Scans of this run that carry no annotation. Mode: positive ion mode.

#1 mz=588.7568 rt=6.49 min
STRONG, 20-100%: 83.0509, 227.0941, 245.1044, 327.1421, 489.2035 | MEDIUM, 5-20%: 55.0559, 97.0325, 101.0600, 109.0275, 127.0384, 209.0814, 223.1196, 309.1341, 435.1638, 453.1618 | WEAK, 0-5%: 101.0719, 353.1256, 553.2411

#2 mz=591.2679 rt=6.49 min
STRONG, 20-100%: 83.0500, 227.0921, 349.1235, 409.1337, 410.1342, 574.2938 | MEDIUM, 5-20%: 55.0585, 97.0312, 101.0583, 109.0283, 121.1074, 123.1162, 173.0792, 183.0505, 209.0756, 237.0972, 245.1035, 246.1135, 267.0610, 278.2484, 287.1106, 291.1056, 314.0741, 315.1438, 327.0868, 327.1167, 327.1445, 367.1246, 381.1061, 412.1151, 428.1630, 451.1390, 453.1814, 555.3751 | WEAK, 0-5%: 219.0574, 328.1151

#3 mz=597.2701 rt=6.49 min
STRONG, 20-100%: 83.0498, 209.0798, 227.0908, 245.1011, 327.1426, 489.1920 | MEDIUM, 5-20%: 55.0567, 97.0288, 101.0595, 109.0281, 127.0392, 228.0938, 309.1331, 328.1444, 435.1652, 453.1698, 471.1854, 507.2031, 571.2313 | WEAK, 0-5%: 69.0354, 81.0354, 84.0538, 185.0793, 246.1082, 263.1156, 310.1301, 335.1139, 353.1128, 371.1344, 389.1498, 409.1951, 472.1829, 490.1780, 490.2091, 508.2158, 553.2178

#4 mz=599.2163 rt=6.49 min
STRONG, 20-100%: 83.0501, 399.1116, 425.1130, 499.1621, 599.2152 | MEDIUM, 5-20%: 97.0288, 101.0612, 139.0056, 227.0904, 235.0291, 245.1021, 249.0446, 281.0745, 287.1184, 309.0631, 327.1444, 336.0930, 343.0720, 379.0695, 436.1530 | WEAK, 0-5%: 55.0566, 185.0824, 194.9948, 214.0469, 239.0638, 253.0783, 277.0326, 283.0496, 307.0920, 319.0818, 325.0597, 350.0960, 365.0898, 457.1449, 499.6690, 507.1531

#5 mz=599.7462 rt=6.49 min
STRONG, 20-100%: 83.0504, 227.0922, 327.1429, 425.1105, 499.6644 | MEDIUM, 5-20%: 55.0579, 81.0369, 97.0280, 101.0595, 109.0306, 139.0068, 194.9952, 209.0830, 228.0932, 235.0262, 245.1012, 281.0763, 285.0978, 307.0796, 309.1372, 321.0891, 325.0712, 336.0989, 337.0644, 343.0754, 349.1234, 399.1116, 409.1448, 411.1236, 426.1088, 437.1550, 499.1555, 499.1652, 500.1604, 511.1762, 529.1814

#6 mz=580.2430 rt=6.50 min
STRONG, 20-100%: 83.0492, 101.0596, 227.0873, 245.0975, 327.1440 | MEDIUM, 5-20%: 55.0590, 97.0274, 109.0268, 127.0381, 209.0796, 228.0934, 245.1076, 246.1136, 309.1319, 311.1212, 328.1444, 471.1831, 489.2047, 490.1852, 571.2484 | WEAK, 0-5%: 46.0682, 84.0517, 145.0480, 211.0300, 353.1231

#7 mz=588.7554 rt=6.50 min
STRONG, 20-100%: 83.0492, 101.0600, 227.0909, 245.1036, 327.1441, 489.1952 | MEDIUM, 5-20%: 55.0544, 81.0321, 109.0273, 127.0369, 209.0793, 228.0962, 309.1354, 328.1459, 471.1823, 471.2105 | WEAK, 0-5%: 85.0286, 97.0334, 263.1126, 453.1877, 489.2067

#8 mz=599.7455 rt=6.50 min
STRONG, 20-100%: 83.0499, 227.0918, 327.1469, 499.6662 | MEDIUM, 5-20%: 55.0559, 97.0283, 101.0601, 127.0388, 139.0070, 209.0795, 222.9856, 245.0996, 249.0450, 281.0741, 285.1075, 309.1378, 336.0904, 349.1255, 399.1031, 399.1163, 411.1108, 411.1282, 425.1152, 426.1178, 436.6593, 457.1457, 499.1607, 500.1603, 511.1771, 529.1824, 539.1982 | WEAK, 0-5%: 109.0298, 228.1008, 265.0430, 283.0363, 593.2026

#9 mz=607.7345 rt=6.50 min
STRONG, 20-100%: 83.0506, 209.0836, 227.0918, 278.2479, 283.0102, 327.1411, 327.1531, 383.0666, 441.0780, 443.0854, 511.1757, 599.6998, 599.7396 | MEDIUM, 5-20%: 55.0566, 84.0496, 97.0288, 101.0652, 139.0064, 277.2139, 415.0899

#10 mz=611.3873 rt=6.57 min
STRONG, 20-100%: 221.0818, 316.2280, 318.2329, 356.0634, 512.3361, 611.3945 | MEDIUM, 5-20%: 72.0781, 73.0475, 86.0953, 159.0932, 185.1560, 213.1644, 258.1511, 267.0002, 267.2057, 286.1485, 296.2593, 302.3069, 317.2144, 326.2416, 355.0677, 385.2194, 399.2389, 425.2903, 512.3089 | WEAK, 0-5%: 121.1019, 317.2314, 375.1098

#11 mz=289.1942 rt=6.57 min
STRONG, 20-100%: 57.0718, 72.0450, 100.0760, 156.1356 | MEDIUM, 5-20%: 57.0788, 117.0684 | WEAK, 0-5%: 133.1028

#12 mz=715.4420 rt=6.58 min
STRONG, 20-100%: 163.0723, 283.1519, 294.2388, 403.2622, 427.4237, 437.2709, 489.2665, 557.3384, 602.3372, 662.3819 | MEDIUM, 5-20%: 121.0646, 426.4358, 437.2163, 595.2467, 697.4091 | WEAK, 0-5%: 91.0513

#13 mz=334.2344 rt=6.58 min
STRONG, 20-100%: 209.0341, 225.0611, 334.2320 | MEDIUM, 5-20%: 192.9981, 207.0320, 208.0225, 223.0611, 283.0393, 283.0518 | WEAK, 0-5%: 73.0629, 95.0816, 119.0834, 120.0789, 135.1158, 145.1049, 194.1140, 207.0163, 211.0145

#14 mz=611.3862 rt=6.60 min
STRONG, 20-100%: 266.9932, 267.9989, 286.1516, 316.2225, 318.2409, 355.0672, 356.0727, 498.3015, 566.3431 | MEDIUM, 5-20%: 73.0494, 159.0871, 213.1558, 222.0890, 258.1665, 282.0485, 298.2740, 300.1742, 354.2172, 385.2172, 397.3172, 399.2565, 400.9842, 512.3094, 576.3516, 593.3748 | WEAK, 0-5%: 107.0522, 109.0969, 187.0894, 281.2200, 317.2220

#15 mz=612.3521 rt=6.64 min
STRONG, 20-100%: 107.0490, 163.0761, 181.0907, 223.1349, 263.2331, 280.2540, 317.2513, 318.2418, 320.2597, 357.0721, 525.3022, 571.2810, 571.3227, 612.3561 | MEDIUM, 5-20%: 105.0698, 133.0580, 133.0629, 145.0694, 147.0807, 177.0924, 177.0991, 221.0817, 221.1189, 239.1025, 251.1045, 280.2659, 317.1469, 318.2277, 319.2633, 327.1541, 445.2651, 525.2886, 595.3150 | WEAK, 0-5%: 121.0683

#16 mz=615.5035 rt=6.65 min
STRONG, 20-100%: 318.2409, 320.2520 | WEAK, 0-5%: 317.2254, 574.2960

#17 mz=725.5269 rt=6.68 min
STRONG, 20-100%: 609.4364, 708.4896, 708.5257 | MEDIUM, 5-20%: 228.1301, 354.2798, 440.2895, 482.3731, 581.4272 | WEAK, 0-5%: 327.2011, 397.2892, 510.3773

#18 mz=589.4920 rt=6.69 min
STRONG, 20-100%: 277.2209, 279.2328, 292.2115, 292.2297, 294.2474, 296.2589, 320.2552, 321.2618 | MEDIUM, 5-20%: 83.0510, 95.0900, 131.0500, 170.1190, 213.1582, 246.2290, 261.2177, 276.2272, 279.2260, 280.2655, 320.2699, 573.2843 | WEAK, 0-5%: 81.0697, 86.1014, 121.1027, 123.1161, 281.2725, 318.2371, 321.2780

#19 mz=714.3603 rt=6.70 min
STRONG, 20-100%: 145.0661, 163.0750, 325.1412, 714.3630 | MEDIUM, 5-20%: 107.0512, 133.0717, 147.0813, 177.0924, 179.1003, 189.0848, 251.1068, 563.2674, 661.3221 | WEAK, 0-5%: 93.0706, 121.0600, 221.1178, 267.1040, 307.1455, 351.1474, 679.3099

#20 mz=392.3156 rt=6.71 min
STRONG, 20-100%: 119.0468, 149.0228, 163.0778, 256.2603, 392.3178 | MEDIUM, 5-20%: 80.0501, 81.0723, 87.0460, 107.0495, 134.0701, 181.0830, 330.1924 | WEAK, 0-5%: 88.0760, 123.0896, 133.0638

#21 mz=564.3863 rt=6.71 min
STRONG, 20-100%: 95.0866, 149.0241, 159.1150, 173.0886, 261.2216, 269.2158, 278.2392, 279.2285, 295.2294, 296.2641, 320.2611, 493.3660, 526.3292 | MEDIUM, 5-20%: 269.1961

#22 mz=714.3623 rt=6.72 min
STRONG, 20-100%: 710.4792, 710.5221, 714.3529 | MEDIUM, 5-20%: 133.0650, 142.1581, 145.0632, 163.0761, 325.1496, 408.2524, 453.2860, 580.3555, 648.4459, 662.4724, 665.4932, 674.4691, 682.4919 | WEAK, 0-5%: 119.0490, 121.0647, 177.0957, 189.0920, 239.1087, 241.1886, 263.1081, 301.1537, 311.2991, 325.1301, 369.2852, 446.2136, 461.2882, 496.3100, 524.3156, 577.3990, 645.4332, 661.3440, 668.4990, 697.3751

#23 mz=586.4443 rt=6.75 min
STRONG, 20-100%: 318.2387 | MEDIUM, 5-20%: 105.0707, 107.0521, 133.0638, 163.0745, 316.2188 | WEAK, 0-5%: 119.0481, 289.2049

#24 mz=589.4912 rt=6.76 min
STRONG, 20-100%: 276.2339, 279.2269, 292.1906, 294.2386, 296.2579, 318.2437, 319.2454, 320.2559, 321.2580 | MEDIUM, 5-20%: 95.0893, 151.1515, 170.1198, 277.2102, 279.2434, 279.2599, 294.2226, 294.2517, 296.2783 | WEAK, 0-5%: 85.0653

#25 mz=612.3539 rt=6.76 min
STRONG, 20-100%: 107.0516, 117.0913, 133.0651, 147.0804, 163.0749, 181.0824, 223.0879, 263.2368, 279.2368, 280.2622, 283.0481, 291.1381, 317.2315, 318.2341, 319.2405, 357.0566, 535.2657, 595.3322 | MEDIUM, 5-20%: 75.0459, 105.0719, 145.0673, 175.0797, 221.1250, 223.1333, 245.2291, 251.1065, 269.1135, 281.2575, 296.2488, 296.2624, 298.2776, 317.1453, 317.2912, 319.2532, 334.2337 | WEAK, 0-5%: 73.0485

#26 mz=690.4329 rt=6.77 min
STRONG, 20-100%: 318.2409, 395.1768, 673.4572 | MEDIUM, 5-20%: 300.1785, 320.2664, 393.2313, 637.3943, 690.4423

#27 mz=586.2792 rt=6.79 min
STRONG, 20-100%: 163.0723, 318.2389, 320.2518, 586.2744 | MEDIUM, 5-20%: 131.0473, 133.0654, 147.0818, 163.0838, 295.1331, 318.2163

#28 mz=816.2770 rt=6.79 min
STRONG, 20-100%: 309.0746, 399.1263, 816.2748 | MEDIUM, 5-20%: 291.0641, 321.0735, 427.1176, 563.1713 | WEAK, 0-5%: 91.0548, 309.0515, 310.0792, 318.2216, 381.1116

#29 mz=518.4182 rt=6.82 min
STRONG, 20-100%: 223.1679, 296.2590 | MEDIUM, 5-20%: 147.0410, 279.2356, 296.2411, 318.2384 | WEAK, 0-5%: 135.0417, 261.2227

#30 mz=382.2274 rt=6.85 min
STRONG, 20-100%: 318.2107, 364.2159 | MEDIUM, 5-20%: 316.1947, 334.2020, 336.2146, 365.2815, 382.2267 | WEAK, 0-5%: 45.0365, 84.9591, 89.0610, 123.0111, 133.0833, 166.0517, 215.1992, 317.2131, 318.2592, 365.3187

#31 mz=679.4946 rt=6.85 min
STRONG, 20-100%: 318.2085, 364.2144, 382.2273 | MEDIUM, 5-20%: 318.2365, 336.2238, 366.2250, 381.2148, 382.2458, 633.4744, 633.4991, 679.4946 | WEAK, 0-5%: 320.2542, 334.1961

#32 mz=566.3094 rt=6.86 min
STRONG, 20-100%: 133.0636, 147.0778, 163.0748, 280.2647, 566.3101 | MEDIUM, 5-20%: 107.0538, 109.1014, 119.0480, 145.0633, 163.1461, 263.2441, 277.1196 | WEAK, 0-5%: 119.0843, 123.1192, 131.0509

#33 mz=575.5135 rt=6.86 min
STRONG, 20-100%: 261.2131, 263.2344, 278.2493, 280.2675, 558.3477 | MEDIUM, 5-20%: 81.0678, 95.0851, 109.1002, 121.1026, 233.2179, 245.2285, 261.2302, 279.2315, 296.2551 | WEAK, 0-5%: 83.0851, 163.1470

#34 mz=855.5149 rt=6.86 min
STRONG, 20-100%: 838.4818 | MEDIUM, 5-20%: 394.2118, 465.2843, 493.2849, 691.4381, 820.5228 | WEAK, 0-5%: 120.0774, 247.1471, 346.2190, 445.2883, 558.2309, 558.2543, 592.3402, 739.4308, 739.4424, 810.5157, 839.5003

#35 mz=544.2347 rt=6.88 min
STRONG, 20-100%: 544.2313 | MEDIUM, 5-20%: 179.0774, 263.0632, 326.2295, 336.2366, 397.1961, 463.1975, 467.3170, 478.2132, 526.4304 | WEAK, 0-5%: 73.0296, 85.0261, 85.0651, 87.0463, 97.0288, 105.0668, 127.0374, 133.0644, 142.1606, 143.0020, 146.0363, 180.0635, 251.1993, 261.0351, 279.1112, 316.1537, 318.2429, 329.0738, 347.1682, 363.0628, 416.2615, 449.3056, 455.3201, 481.2809, 529.2828, 529.3007

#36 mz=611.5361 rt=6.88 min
STRONG, 20-100%: 280.2635, 316.2238, 318.2392 | MEDIUM, 5-20%: 95.0850, 245.2250, 263.2390, 264.2401, 281.2683, 296.2679, 297.2590, 356.0739 | WEAK, 0-5%: 81.0704, 97.1030, 100.1122, 109.1012, 111.0801, 114.0915, 123.1159, 135.1133, 149.1345, 161.1321, 165.1607, 175.1497, 179.1473, 179.1785, 246.2331, 262.2581, 268.0047, 282.0580, 319.2415, 319.2513, 320.2632, 355.0757, 357.0593, 544.2240

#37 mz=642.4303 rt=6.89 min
STRONG, 20-100%: 399.2372, 625.4102 | MEDIUM, 5-20%: 199.1814, 227.1746, 272.1721, 280.2606, 281.2648, 286.1578, 295.2335, 296.2649, 300.1706, 318.2447, 340.2604, 413.2506, 427.3425, 512.3156, 512.3383, 589.3807, 597.3976, 607.4045 | WEAK, 0-5%: 159.0941, 187.0827, 227.1611, 243.2104, 263.2333, 280.2820, 297.2588, 310.2849, 316.2191, 330.1690, 409.3241, 439.3370, 484.3205, 484.3385, 581.4235, 624.3762

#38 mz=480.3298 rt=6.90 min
STRONG, 20-100%: 69.0738, 81.0713, 131.0849, 135.0834, 171.1141, 215.1795, 281.0571, 318.3034, 409.3098, 427.3133, 445.1558, 445.2735, 445.3048 | MEDIUM, 5-20%: 93.0667, 95.0858, 107.0881, 119.0835, 133.0994, 147.0793, 444.3292

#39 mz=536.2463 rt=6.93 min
STRONG, 20-100%: 147.0664, 221.0818, 281.0497, 341.0190, 415.0391, 503.1054, 519.1238 | MEDIUM, 5-20%: 73.0340, 73.0483, 145.0641, 207.0297, 223.0720, 235.1200, 265.0336, 326.9774, 483.3195 | WEAK, 0-5%: 193.1617, 265.0239

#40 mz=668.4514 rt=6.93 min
STRONG, 20-100%: 279.2365, 296.2560, 318.2419, 327.2575 | MEDIUM, 5-20%: 109.0985, 149.1311, 183.1012, 217.2001, 218.2026, 235.1992, 309.2416, 355.2254, 373.2334, 405.2663, 471.2859, 489.3061, 615.3807, 668.4467 | WEAK, 0-5%: 81.0708, 85.0659, 91.0415, 123.1184, 133.0644, 133.1043, 139.1145, 143.0865, 207.1404, 261.2268, 276.1881, 279.2242, 281.0495

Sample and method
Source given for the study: unidentified soil organisms
MS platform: TripleTOF 5600
Study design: Untargeted metabolomics of soil samples was used to study how soil metabolites change under different nitrogen deposition conditions.
Sample: method: positive mode, TripleTOF 5600; material: soil
Dataset: Nitrogen deposition soil samples
